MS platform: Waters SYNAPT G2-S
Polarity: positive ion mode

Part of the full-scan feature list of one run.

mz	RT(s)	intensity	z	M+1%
306.227	1369	2.9e2	-	-
325.215	1369	4.7e2	-	-
488.355	1369	4.4e2	-	-
760.588	1369	3.4e2	-	-
578.314	1369	3.2e2	-	-
541.453	1369	2.9e2	-	-
125.110	1370	5.0e2	-	-
320.579	1370	3.1e2	-	-
658.514	1370	2.8e2	-	-
544.315	1370	2.6e2	-	-
605.404	1370	4.1e2	-	-
124.026	1370	3.7e2	-	-
301.288	1370	3.6e2	-	-
477.265	1370	2.9e2	-	-
352.241	1370	3.9e2	-	-
896.227	1370	3.3e2	-	-
558.324	1370	3.0e2	-	-
896.248	1370	2.8e2	-	-
356.253	1371	3.1e2	-	-
835.544	1371	3.1e2	-	-
556.446	1371	2.7e2	-	-
452.399	1371	3.4e2	-	-
760.530	1371	3.2e2	-	-
571.326	1371	2.7e2	-	-
828.574	1371	2.6e2	-	-
834.615	1371	3.8e2	-	-
105.035	1371	2.8e2	-	-
327.377	1371	3.5e2	-	-
932.180	1371	2.9e2	-	-
448.264	1372	4.3e2	-	-
514.297	1372	3.8e2	-	-
331.719	1372	2.7e2	-	-
519.321	1372	2.6e2	-	-
1024.629	1372	4.4e2	-	-
716.557	1372	3.8e2	-	-
304.303	1372	3.6e2	-	-
284.296	1372	2.9e2	-	-
352.241	1372	4.3e2	-	-
951.300	1372	4.1e2	-	-
505.325	1372	3.7e2	-	-
482.409	1372	2.6e2	-	-
980.593	1373	4.6e2	-	-
463.317	1373	3.2e2	-	-
568.338	1373	4.4e2	-	-
790.601	1373	4.3e2	-	-
513.315	1373	3.7e2	-	-
368.428	1373	3.6e2	-	-
171.115	1373	3.5e2	-	-
614.493	1373	3.3e2	-	-
950.396	1374	4.6e2	-	-
337.290	1374	4.0e2	-	-
805.537	1374	4.9e2	-	-
503.301	1374	4.6e2	-	-
424.331	1374	4.2e2	-	-
104.994	1374	3.5e2	-	-
1004.339	1374	3.3e2	-	-
747.566	1374	3.0e2	-	-
386.754	1374	2.9e2	-	-
368.431	1375	3.7e2	-	-
980.604	1375	4.7e2	1	74
633.356	1375	3.7e2	-	-
937.579	1375	2.7e2	-	-
1055.368	1375	2.5e2	-	-
407.340	1375	4.6e2	-	-
429.288	1375	4.3e2	-	-
465.396	1375	4.2e2	-	-
917.221	1375	3.2e2	-	-
611.363	1375	2.6e2	-	-
492.284	1377	5.1e2	-	-
413.269	1377	4.2e2	-	-
892.554	1377	4.3e2	-	-
618.339	1377	3.4e2	-	-
163.077	1377	3.3e2	-	-
629.511	1377	2.7e2	-	-
559.325	1378	4.0e2	-	-
1054.346	1378	4.0e2	-	-
304.306	1378	3.4e2	-	-
505.275	1378	4.2e2	-	-
413.274	1378	3.8e2	-	-
517.284	1378	3.2e2	-	-
425.372	1378	2.7e2	-	-
217.109	1378	2.6e2	-	-
760.584	1379	3.2e2	-	-
505.324	1379	3.1e2	-	-
600.474	1379	2.8e2	-	-
523.304	1379	2.7e2	-	-
537.327	1379	2.6e2	-	-
605.403	1379	3.6e2	-	-
438.349	1379	3.3e2	-	-
1068.646	1379	3.2e2	-	-
489.268	1379	3.0e2	-	-
1052.327	1379	2.9e2	-	-
892.543	1379	3.5e2	-	-
290.891	1379	3.4e2	-	-
320.245	1379	3.2e2	-	-
1068.661	1379	2.6e2	-	-
315.221	1379	2.6e2	-	-
1004.332	1380	2.9e2	-	-
475.297	1380	2.9e2	-	-
300.350	1380	2.7e2	-	-
